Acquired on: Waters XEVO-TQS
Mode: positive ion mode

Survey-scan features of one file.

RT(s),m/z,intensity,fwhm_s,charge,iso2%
278,244.641,1.3e8,16,-,-
278,245.335,1.3e8,16,-,-
278,245.398,1.3e8,14,-,-
278,245.461,1.3e8,10,-,-
278,245.524,1.3e8,10,-,-
278,245.272,1.3e8,18,-,-
278,244.704,1.3e8,16,-,-
278,244.767,1.3e8,16,-,-
278,244.830,1.3e8,18,-,-
278,244.893,1.3e8,18,-,-
278,244.956,1.3e8,18,-,-
278,245.209,1.3e8,18,-,-
278,245.019,1.3e8,18,-,-
278,245.082,1.3e8,18,-,-
278,245.146,1.3e8,18,-,-
278,245.587,1.2e8,10,-,-
278,246.091,1.2e8,8,-,-
278,246.028,1.2e8,8,-,-
278,246.154,1.2e8,8,-,-
278,246.217,1.1e8,8,-,-
278,245.965,1.1e8,8,-,-
278,246.280,1.1e8,10,-,-
278,245.839,1.0e8,8,-,-
278,245.902,1.0e8,8,-,-
278,245.650,1.0e8,8,-,-
278,245.776,9.6e7,10,-,-
278,246.343,9.1e7,8,-,-
278,245.713,8.5e7,8,-,-
278,244.452,6.9e7,10,-,-
278,246.406,6.9e7,6,-,-
278,227.059,4.6e7,8,-,-
278,226.870,4.5e7,8,-,-
280,268.400,8.5e7,148,2,-
280,268.463,8.2e7,146,-,-
280,268.526,6.7e7,150,-,-
280,267.706,4.9e7,148,-,-
280,268.715,2.4e7,148,-,-
282,486.992,1.3e8,239,-,-
284,241.238,3.8e7,150,-,-
286,334.693,1.1e8,166,-,-
288,305.580,1.3e8,191,-,-
288,362.420,1.3e8,215,-,-
288,359.584,1.1e8,217,-,-
288,326.186,5.9e7,187,-,-
288,306.588,2.7e7,152,-,-
288,389.011,2.5e7,180,-,-
290,362.042,1.3e8,213,-,-
290,362.483,1.3e8,213,-,-
290,361.979,1.3e8,213,-,-
290,362.105,1.3e8,215,-,-
290,362.357,1.3e8,215,2,-
290,362.231,1.3e8,215,2,-
290,362.294,1.3e8,215,2,-
290,486.866,1.3e8,247,-,-
290,362.609,1.3e8,178,-,-
290,362.672,1.1e8,170,-,-
290,388.381,8.6e7,176,2,-
290,268.148,8.5e7,146,-,-
290,388.318,8.4e7,180,2,-
290,388.192,8.4e7,178,2,-
290,268.274,8.4e7,150,2,-
290,388.255,8.3e7,180,2,-
290,388.129,8.3e7,180,2,-
290,268.337,8.2e7,146,-,-
290,388.444,8.2e7,178,2,-
290,388.066,8.1e7,178,-,-
290,268.211,8.1e7,150,-,-
290,268.022,8.1e7,146,-,-
290,268.085,8.0e7,148,-,-
290,267.959,7.6e7,146,-,-
290,388.003,7.6e7,180,-,-
290,387.940,7.4e7,180,-,-
290,326.438,7.2e7,203,-,-
290,267.896,7.2e7,148,-,-
290,267.833,7.1e7,144,-,-
290,388.570,7.0e7,172,2,-
290,387.877,6.9e7,187,-,-
290,326.312,6.5e7,191,-,-
290,326.375,6.4e7,191,-,-
290,267.769,6.4e7,146,-,-
290,90.734,6.2e7,142,-,-
290,326.249,6.1e7,184,-,-
290,387.814,6.0e7,184,-,-
290,326.123,5.9e7,182,-,-
290,326.060,5.8e7,178,-,-
290,325.997,5.8e7,176,-,-
290,325.934,5.5e7,180,-,-
290,387.751,5.5e7,178,-,-
290,325.871,5.1e7,182,-,-
290,268.589,4.7e7,150,-,-
290,325.808,4.2e7,184,-,-
290,325.745,3.6e7,187,-,-
290,389.452,2.7e7,178,-,-
290,389.389,2.6e7,189,-,-
290,389.326,2.5e7,178,-,-
292,362.546,1.3e8,205,-,-
292,90.671,5.6e7,146,-,-
292,387.688,3.6e7,178,-,-
294,240.419,1.3e8,166,-,-
294,240.356,1.3e8,170,-,-
